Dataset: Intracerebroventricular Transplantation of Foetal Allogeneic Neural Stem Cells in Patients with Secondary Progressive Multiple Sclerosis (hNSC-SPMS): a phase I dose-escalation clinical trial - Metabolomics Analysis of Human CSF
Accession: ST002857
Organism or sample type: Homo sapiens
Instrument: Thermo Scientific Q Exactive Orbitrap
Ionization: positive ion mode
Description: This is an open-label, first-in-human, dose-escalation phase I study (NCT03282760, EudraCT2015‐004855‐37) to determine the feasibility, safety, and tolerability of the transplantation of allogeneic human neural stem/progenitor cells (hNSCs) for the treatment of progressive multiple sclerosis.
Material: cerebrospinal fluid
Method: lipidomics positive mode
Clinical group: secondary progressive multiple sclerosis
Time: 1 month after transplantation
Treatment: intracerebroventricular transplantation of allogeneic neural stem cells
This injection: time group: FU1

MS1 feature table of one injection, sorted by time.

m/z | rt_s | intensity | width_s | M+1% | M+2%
279.1845 | 286 | 5.0e4 | 6 | - | -
235.2382 | 286 | 4.8e4 | 5 | - | -
241.1229 | 286 | 4.8e4 | 6 | - | -
323.0772 | 286 | 4.5e4 | 9 | - | -
239.1260 | 286 | 4.5e4 | 35 | - | -
179.0478 | 286 | 4.5e4 | 6 | - | -
279.1119 | 286 | 4.2e4 | 6 | - | -
256.1843 | 286 | 4.1e4 | 12 | - | -
258.1381 | 286 | 4.0e4 | 5 | - | -
247.1140 | 286 | 3.9e4 | 30 | - | -
201.1085 | 286 | 3.9e4 | 5 | - | -
199.0392 | 286 | 3.7e4 | 38 | - | -
496.3400 | 286 | 3.5e4 | 9 | - | -
199.0757 | 286 | 3.4e4 | 5 | - | -
305.0751 | 286 | 3.3e4 | 8 | - | -
282.1225 | 286 | 2.4e4 | 22 | - | -
266.1449 | 286 | 2.4e4 | 40 | - | -
222.0924 | 286 | 2.3e4 | 38 | - | -
348.0988 | 286 | 2.2e4 | 7 | - | -
205.0671 | 286 | 2.1e4 | 43 | - | -
218.0324 | 287 | 2.9e5 | 7 | - | -
199.9993 | 287 | 2.8e5 | 6 | - | -
219.0303 | 287 | 2.7e5 | 6 | - | -
159.0190 | 287 | 2.4e5 | 7 | - | -
200.9969 | 287 | 2.3e5 | 7 | - | -
161.0660 | 287 | 2.0e5 | 6 | - | -
181.0286 | 287 | 1.8e5 | 6 | - | -
165.0511 | 287 | 1.6e5 | 6 | - | -
178.0501 | 287 | 1.5e5 | 5 | - | -
185.0824 | 287 | 1.4e5 | 6 | - | -
158.0120 | 287 | 1.3e5 | 6 | - | -
220.0279 | 287 | 1.2e5 | 7 | - | -
141.9835 | 287 | 1.2e5 | 7 | - | -
225.1085 | 287 | 1.1e5 | 6 | - | -
155.9955 | 287 | 1.0e5 | 5 | - | -
241.0361 | 287 | 1.0e5 | 5 | - | -
161.0145 | 287 | 9.6e4 | 7 | - | -
181.0146 | 287 | 8.7e4 | 7 | - | -
140.9859 | 287 | 7.6e4 | 6 | - | -
305.1100 | 287 | 7.5e4 | 4 | - | -
157.9748 | 287 | 7.3e4 | 7 | - | -
143.0552 | 287 | 7.3e4 | 6 | - | -
160.0169 | 287 | 7.1e4 | 6 | - | -
176.9832 | 287 | 6.7e4 | 6 | - | -
180.0454 | 287 | 6.5e4 | 6 | - | -
201.0974 | 287 | 6.1e4 | 6 | - | -
140.9958 | 287 | 6.0e4 | 7 | - | -
158.9726 | 287 | 5.9e4 | 6 | - | -
142.0350 | 287 | 5.7e4 | 6 | - | -
179.0766 | 287 | 5.6e4 | 8 | - | -
319.0176 | 287 | 5.5e4 | 8 | - | -
216.0532 | 287 | 5.3e4 | 5 | - | -
160.0067 | 287 | 5.0e4 | 5 | - | -
238.0612 | 287 | 4.6e4 | 5 | - | -
237.0640 | 287 | 4.4e4 | 6 | - | -
180.9786 | 287 | 4.3e4 | 4 | - | -
157.9910 | 287 | 3.9e4 | 4 | - | -
261.1550 | 287 | 3.9e4 | 9 | - | -
177.9809 | 287 | 3.8e4 | 5 | - | -
261.1810 | 287 | 3.6e4 | 6 | - | -
159.9702 | 287 | 2.5e4 | 5 | - | -
284.3313 | 287 | 2.2e4 | 7 | - | -
445.2334 | 287 | 1.8e4 | 10 | - | -
217.0120 | 287 | 1.6e4 | 6 | - | -
139.9880 | 289 | 2.5e5 | 7 | - | -
175.9854 | 289 | 9.5e4 | 7 | - | -
197.0222 | 289 | 8.1e4 | 7 | - | -
183.0101 | 289 | 5.4e4 | 7 | - | -
175.0014 | 289 | 5.0e4 | 5 | - | -
257.9329 | 289 | 3.6e4 | 5 | - | -
182.0223 | 289 | 3.4e4 | 7 | - | -
216.0279 | 289 | 2.5e4 | 5 | - | -
247.1667 | 290 | 1.1e5 | 10 | - | -
280.9544 | 290 | 4.0e4 | 7 | - | -
146.1653 | 290 | 3.6e4 | 7 | - | -
362.9575 | 290 | 2.8e4 | 7 | - | -
281.9521 | 290 | 2.4e4 | 7 | - | -
440.2412 | 290 | 1.1e4 | 7 | - | -
164.1283 | 291 | 1.9e4 | 7 | - | -
306.8519 | 291 | 1.4e4 | 5 | - | -
